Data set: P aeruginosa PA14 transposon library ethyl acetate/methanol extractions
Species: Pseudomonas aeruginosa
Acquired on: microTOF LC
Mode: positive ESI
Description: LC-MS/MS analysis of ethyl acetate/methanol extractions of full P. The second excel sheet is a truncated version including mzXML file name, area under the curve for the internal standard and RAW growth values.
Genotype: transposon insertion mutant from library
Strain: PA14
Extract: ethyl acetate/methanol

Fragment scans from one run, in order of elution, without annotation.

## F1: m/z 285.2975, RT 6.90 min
DOMINANT: m/z 175.065, 186.058
MAJOR: m/z 187.060
MINOR: m/z 146.061, 147.072, 156.080, 159.068, 162.053, 174.058, 176.065, 185.081, 188.077, 198.093, 200.072, 201.086, 202.102, 211.096, 212.107, 213.083, 214.080, 240.170

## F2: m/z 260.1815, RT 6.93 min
DOMINANT: m/z 175.065
MAJOR: m/z 146.069, 159.070, 186.064, 188.075, 202.085
MINOR: m/z 116.060, 147.075, 158.061, 162.053, 172.082, 176.067, 177.073, 189.086, 198.097, 210.098, 214.108, 217.084, 235.090, 258.165

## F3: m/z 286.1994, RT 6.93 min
DOMINANT: m/z 175.065, 186.059
MAJOR: m/z 187.061, 188.073
MINOR: m/z 129.061, 131.075, 135.119, 146.061, 147.070, 159.068, 162.045, 163.061, 172.079, 173.076, 174.056, 176.067, 184.076, 200.076, 202.091, 245.175, 257.248, 270.191, 284.194
TRACE: m/z 189.073, 201.077

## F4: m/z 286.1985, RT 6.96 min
DOMINANT: m/z 175.067, 186.058
MAJOR: m/z 146.063, 188.072
MINOR: m/z 95.089, 115.060, 128.057, 129.054, 147.070, 158.062, 159.068, 162.057, 174.057, 183.070, 184.073, 187.064, 189.070, 198.093, 199.101, 200.072, 201.084, 202.090, 203.117, 212.108, 239.155, 240.152, 270.177

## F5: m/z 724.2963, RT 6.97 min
DOMINANT: m/z 683.235
MAJOR: m/z 684.235, 685.234
MINOR: m/z 359.050, 399.080, 415.116, 433.122, 493.158, 667.211, 686.233, 722.360
TRACE: m/z 226.959, 241.204, 279.114, 333.035, 335.031, 341.002, 349.062, 361.048, 381.070, 383.076, 403.124, 628.177, 668.203, 669.198, 670.220, 673.528, 721.358

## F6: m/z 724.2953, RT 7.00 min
DOMINANT: m/z 683.229
MAJOR: m/z 684.232, 685.228
MINOR: m/z 333.037, 359.051, 399.076, 415.115, 433.130, 627.176, 667.202, 669.199, 721.357
TRACE: m/z 262.891, 279.121, 349.058, 351.060, 381.060, 383.085, 400.088, 401.074, 416.109, 549.210, 629.161, 668.207, 670.195, 670.648, 686.231, 722.363

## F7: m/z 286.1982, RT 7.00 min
DOMINANT: m/z 175.064, 186.060, 188.072
MAJOR: m/z 146.061
MINOR: m/z 130.069, 147.071, 159.072, 160.079, 162.061, 176.073, 184.097, 185.085, 187.058, 200.075, 202.072, 214.089, 216.116, 245.115

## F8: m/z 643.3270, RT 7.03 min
DOMINANT: m/z 83.058, 158.969, 233.121, 234.984, 235.062, 271.183, 275.197, 280.126, 283.261, 288.195, 297.280, 342.243, 361.165, 371.167, 394.411, 504.404, 568.495, 573.476, 641.477

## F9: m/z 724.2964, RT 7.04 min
DOMINANT: m/z 683.234
MAJOR: m/z 684.239, 685.231
MINOR: m/z 359.047, 415.111, 667.200, 668.203, 669.211, 686.233
TRACE: m/z 241.207, 271.207, 279.110, 333.043, 360.059, 361.062, 369.072, 379.056, 399.086, 402.094, 416.108, 417.109, 433.116, 445.193, 493.160, 549.216, 627.178, 629.165, 722.359

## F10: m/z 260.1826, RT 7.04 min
DOMINANT: m/z 175.067
MAJOR: m/z 159.073, 162.062, 188.079, 198.088
MINOR: m/z 119.074, 146.065, 147.075, 158.070, 160.064, 163.062, 176.066, 186.057, 189.085, 197.094, 199.103, 200.076, 202.092, 258.154

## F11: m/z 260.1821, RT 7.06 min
DOMINANT: m/z 175.068
MAJOR: m/z 147.073, 188.077, 258.149
MINOR: m/z 116.054, 118.068, 144.050, 146.075, 159.069, 160.096, 162.059, 172.066, 176.077, 177.074, 186.062, 202.119, 214.090, 232.130, 246.125

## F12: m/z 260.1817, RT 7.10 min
DOMINANT: m/z 175.067
MAJOR: m/z 159.074
MINOR: m/z 130.077, 146.063, 147.072, 172.080, 176.069, 187.067, 188.068, 189.077, 198.096, 212.094, 258.165
TRACE: m/z 158.065, 186.065, 201.086, 202.082

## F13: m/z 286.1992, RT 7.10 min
DOMINANT: m/z 175.067, 186.057
MAJOR: m/z 146.059, 174.056, 188.073, 202.080
MINOR: m/z 145.061, 147.069, 155.078, 158.061, 159.073, 160.071, 162.045, 172.079, 184.083, 185.087, 187.051, 196.074, 198.100, 200.073, 284.200
TRACE: m/z 144.088, 161.057, 174.967, 189.084

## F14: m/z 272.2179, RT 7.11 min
DOMINANT: m/z 159.069, 270.193
MAJOR: m/z 160.074, 172.078, 184.078, 185.090
MINOR: m/z 145.054, 161.073, 168.077, 169.099, 173.081, 175.065, 186.087, 198.093, 199.103, 225.811, 240.220, 256.114, 270.312

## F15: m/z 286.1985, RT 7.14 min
DOMINANT: m/z 175.065, 186.058
MAJOR: m/z 147.070, 188.074
MINOR: m/z 104.055, 118.067, 132.043, 146.065, 159.075, 160.075, 162.058, 174.071, 176.066, 177.082, 184.080, 185.086, 198.090, 199.112, 200.078, 216.109, 251.191, 284.331
TRACE: m/z 129.076, 130.070, 192.061, 201.222, 203.080, 260.304

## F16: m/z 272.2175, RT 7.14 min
DOMINANT: m/z 159.073, 270.187
MAJOR: m/z 160.080, 172.082, 184.078, 188.080
MINOR: m/z 158.066, 168.081, 169.091, 173.084, 174.050, 175.069, 182.105, 183.061, 185.084, 186.089, 187.067, 199.112, 207.056, 228.135, 258.128

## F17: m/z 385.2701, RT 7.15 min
DOMINANT: m/z 160.998, 273.125
MAJOR: m/z 102.015
MINOR: m/z 118.975, 162.000, 274.127, 275.122
TRACE: m/z 104.007, 113.860, 119.980, 143.981, 145.062, 162.993, 205.193, 223.166, 231.105, 233.101, 272.907, 276.118, 280.136, 286.186, 288.195, 368.384, 383.172, 383.324

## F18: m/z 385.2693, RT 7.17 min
DOMINANT: m/z 160.998, 273.124
MAJOR: m/z 102.016
MINOR: m/z 118.977, 274.124, 275.118
TRACE: m/z 77.020, 162.004, 162.992, 189.148, 214.146, 215.145, 231.103, 287.178, 303.721, 329.081, 329.810, 383.286

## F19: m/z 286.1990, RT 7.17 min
DOMINANT: m/z 175.066, 186.057
MAJOR: m/z 159.066, 188.075, 189.079
MINOR: m/z 145.054, 146.065, 147.072, 151.088, 158.062, 170.062, 172.075, 174.055, 177.065, 180.097, 183.066, 184.080, 185.084, 187.058, 200.066, 201.090, 202.096, 203.089, 210.098, 227.231, 228.097, 273.139, 284.205

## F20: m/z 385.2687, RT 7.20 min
DOMINANT: m/z 160.999, 273.123
MAJOR: m/z 102.015, 118.976
MINOR: m/z 274.125
TRACE: m/z 103.010, 119.979, 126.026, 133.988, 162.002, 162.992, 180.902, 184.157, 191.178, 231.100, 272.931, 275.120, 276.128, 339.100

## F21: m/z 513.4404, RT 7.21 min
DOMINANT: m/z 116.057, 172.115
MAJOR: m/z 120.084, 172.188, 173.123, 204.089, 219.127, 286.043, 294.253, 299.217, 471.087, 473.107, 474.140, 475.300

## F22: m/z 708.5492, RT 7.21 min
DOMINANT: m/z 495.267, 551.324, 607.393
MAJOR: m/z 439.204, 663.454, 664.466
MINOR: m/z 138.984, 226.952, 257.851, 307.119, 363.177, 365.184, 376.316, 383.151, 384.160, 396.171, 440.200, 441.193, 470.435, 487.439, 496.275, 552.327, 553.321, 608.408, 609.408, 624.412, 665.476, 706.502

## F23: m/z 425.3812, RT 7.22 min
DOMINANT: m/z 201.041, 208.180, 255.044, 357.129, 358.165

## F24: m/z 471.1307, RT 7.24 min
DOMINANT: m/z 172.117, 469.384
MAJOR: m/z 116.056
MINOR: m/z 116.108, 128.150, 174.114, 195.985, 270.018, 286.034, 288.033, 453.365, 468.101
TRACE: m/z 118.053, 175.887, 467.535, 468.459

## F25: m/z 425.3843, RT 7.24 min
DOMINANT: m/z 423.320
MAJOR: m/z 282.144, 357.135, 381.328

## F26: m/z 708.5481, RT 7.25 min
DOMINANT: m/z 439.203, 495.267, 551.329, 607.393
MAJOR: m/z 383.148, 440.210, 496.266, 552.335, 608.398, 663.455
MINOR: m/z 148.117, 251.028, 298.918, 364.855, 473.287, 493.750, 553.326, 554.325, 609.412, 664.455, 705.424
TRACE: m/z 497.292

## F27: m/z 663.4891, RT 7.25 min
DOMINANT: m/z 495.266
MAJOR: m/z 383.142, 439.201, 496.271, 551.325, 607.395
MINOR: m/z 197.971, 327.087, 440.204, 488.453, 497.268, 552.338, 553.335, 608.413
TRACE: m/z 147.126, 251.045, 253.062, 316.177, 363.140, 384.141, 424.509, 457.214, 514.675, 609.425, 661.354, 661.512

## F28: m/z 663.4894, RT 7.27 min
DOMINANT: m/z 439.206, 495.262, 551.330
MAJOR: m/z 383.144, 496.272, 552.329, 607.383
MINOR: m/z 307.107, 384.144, 385.171, 440.204, 476.397, 497.284, 553.335, 608.400
TRACE: m/z 147.116, 161.137, 251.058, 327.078, 328.097, 363.170, 420.316, 458.523, 482.287, 496.477, 496.927, 577.341, 609.402

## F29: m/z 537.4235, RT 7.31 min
DOMINANT: m/z 369.202
MAJOR: m/z 291.820, 302.167, 457.841

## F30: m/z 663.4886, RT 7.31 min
DOMINANT: m/z 495.265, 551.326
MAJOR: m/z 383.143, 439.201, 496.266, 552.337, 607.388
MINOR: m/z 327.078, 384.145, 440.208, 553.332, 608.390
TRACE: m/z 147.121, 251.043, 308.125, 419.220, 441.202, 495.958, 496.416, 497.265, 530.661, 553.965, 568.127, 578.690, 583.638, 601.513, 607.170, 634.936

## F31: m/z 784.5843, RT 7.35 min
DOMINANT: m/z 122.099
MINOR: m/z 118.123, 123.097, 124.092, 383.161, 439.201, 453.801, 495.278, 551.326, 607.393
TRACE: m/z 663.462, 729.224

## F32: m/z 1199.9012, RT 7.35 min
DOMINANT: m/z 537.397
MAJOR: m/z 538.400
MINOR: m/z 539.398, 685.436, 686.444
TRACE: m/z 540.390, 687.438

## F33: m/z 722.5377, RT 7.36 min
DOMINANT: m/z 685.437
MINOR: m/z 439.207, 495.270, 551.341, 607.392, 686.447
TRACE: m/z 327.060, 383.124, 384.148, 419.796, 440.227, 496.270, 498.280, 504.933, 552.335, 553.337, 575.339, 608.393, 652.599, 658.294, 663.441, 664.448, 681.906, 684.776, 685.139, 685.743, 703.556, 719.565

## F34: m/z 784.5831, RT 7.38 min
DOMINANT: m/z 122.099
MINOR: m/z 118.123, 123.101, 124.095, 551.326, 607.377
TRACE: m/z 203.026, 270.203, 274.141, 494.872, 496.291, 663.506

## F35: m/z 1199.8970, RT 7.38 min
DOMINANT: m/z 537.398
MAJOR: m/z 538.400
MINOR: m/z 539.397, 685.437
TRACE: m/z 540.400, 686.436

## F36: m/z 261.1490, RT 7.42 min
DOMINANT: m/z 175.068
MAJOR: m/z 133.060, 146.059, 147.064, 159.065, 172.079, 188.075, 208.945
MINOR: m/z 174.067, 176.068

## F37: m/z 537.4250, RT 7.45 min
DOMINANT: m/z 117.998, 158.968, 369.216, 382.961
MAJOR: m/z 225.045, 255.217, 271.151, 465.402, 495.424

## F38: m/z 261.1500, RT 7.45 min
DOMINANT: m/z 147.064, 175.071, 186.092, 188.076
MAJOR: m/z 129.061, 146.064, 159.072, 160.071, 162.058, 174.067, 176.069, 189.069, 204.108, 214.136, 233.111, 245.135, 258.148, 259.159

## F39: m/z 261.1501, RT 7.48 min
DOMINANT: m/z 175.068
MAJOR: m/z 147.069, 176.066, 188.075
MINOR: m/z 130.077, 146.061, 159.071, 160.072, 162.062, 186.097, 189.069, 190.096, 202.100, 245.086, 259.207

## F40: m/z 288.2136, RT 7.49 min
DOMINANT: m/z 286.183
MAJOR: m/z 175.069, 186.065
MINOR: m/z 119.088, 137.105, 147.074, 163.063, 172.079, 176.071, 183.104, 184.080, 187.063, 189.073, 197.246, 198.106, 199.085, 200.072, 202.086, 203.089, 216.147, 226.128, 258.190, 274.215

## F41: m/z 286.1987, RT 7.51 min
DOMINANT: m/z 175.067, 186.056
MAJOR: m/z 146.064, 159.066, 188.068, 202.086
MINOR: m/z 104.029, 132.077, 147.071, 148.072, 156.081, 158.062, 162.054, 174.052, 184.081, 187.059, 197.076, 198.098, 200.072, 201.078, 210.095, 268.164, 284.324

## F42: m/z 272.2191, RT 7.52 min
DOMINANT: m/z 159.072, 184.082
MAJOR: m/z 158.062, 175.072, 185.085, 270.191
MINOR: m/z 146.062, 172.081, 173.089, 186.060, 187.068, 214.258, 233.842

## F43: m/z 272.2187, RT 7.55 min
DOMINANT: m/z 159.073, 184.081, 270.194
MINOR: m/z 171.070, 172.077, 173.085, 185.088, 186.087, 240.152

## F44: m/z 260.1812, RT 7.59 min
DOMINANT: m/z 175.066
MAJOR: m/z 147.073, 159.072, 169.117, 176.070, 188.079
MINOR: m/z 146.060, 154.073, 158.063, 172.089, 186.093, 187.086, 189.079, 226.129, 243.136, 258.190

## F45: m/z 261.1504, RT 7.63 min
DOMINANT: m/z 159.075, 172.081, 175.071, 186.097, 188.079
MAJOR: m/z 147.074, 160.081, 162.055, 189.066

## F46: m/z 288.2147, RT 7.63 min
DOMINANT: m/z 175.071, 286.192
MAJOR: m/z 186.062
MINOR: m/z 118.068, 129.062, 130.071, 142.069, 146.070, 159.075, 172.073, 174.052, 176.071, 182.107, 184.082, 185.086, 187.069, 188.077, 198.104, 200.110, 202.084, 270.191, 275.157

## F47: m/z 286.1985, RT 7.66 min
DOMINANT: m/z 146.068, 175.070, 186.061, 188.075, 284.337
MAJOR: m/z 120.085, 129.084, 147.073, 161.050, 172.081, 200.074, 270.199
MINOR: m/z 144.089, 159.074, 162.055, 176.084, 184.082, 185.104, 198.090, 199.105, 201.120, 202.100, 210.118, 265.245

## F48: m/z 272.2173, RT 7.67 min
DOMINANT: m/z 159.075, 172.076, 184.075, 185.083, 186.091, 270.192
MAJOR: m/z 146.086, 160.068, 168.074, 169.092, 173.087, 223.854, 270.325
MINOR: m/z 130.078, 144.059, 156.082, 161.083, 175.070, 187.077, 198.090, 202.075, 212.110

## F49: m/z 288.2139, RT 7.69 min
DOMINANT: m/z 175.068, 186.063, 286.184
MAJOR: m/z 146.062, 159.071, 160.072, 188.075
MINOR: m/z 142.061, 147.069, 156.082, 158.055, 162.059, 173.077, 176.067, 184.085, 185.077, 187.060, 199.104, 200.077, 202.102, 270.193, 271.122

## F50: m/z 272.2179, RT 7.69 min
DOMINANT: m/z 184.080
MAJOR: m/z 159.073, 172.081, 185.087, 270.191
MINOR: m/z 131.076, 145.032, 160.092, 173.089, 183.088, 186.065, 187.112, 187.836, 198.098, 200.089, 208.108, 270.325

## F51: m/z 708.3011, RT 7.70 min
DOMINANT: m/z 667.243
MAJOR: m/z 668.242, 669.242
MINOR: m/z 299.031, 383.087, 433.125, 651.209, 652.204, 653.205, 670.243, 685.249
TRACE: m/z 261.170, 315.059, 317.042, 318.046, 319.043, 333.045, 384.088, 385.082, 401.095, 415.123, 417.121, 445.048, 477.169, 611.194, 668.771, 671.217, 687.244
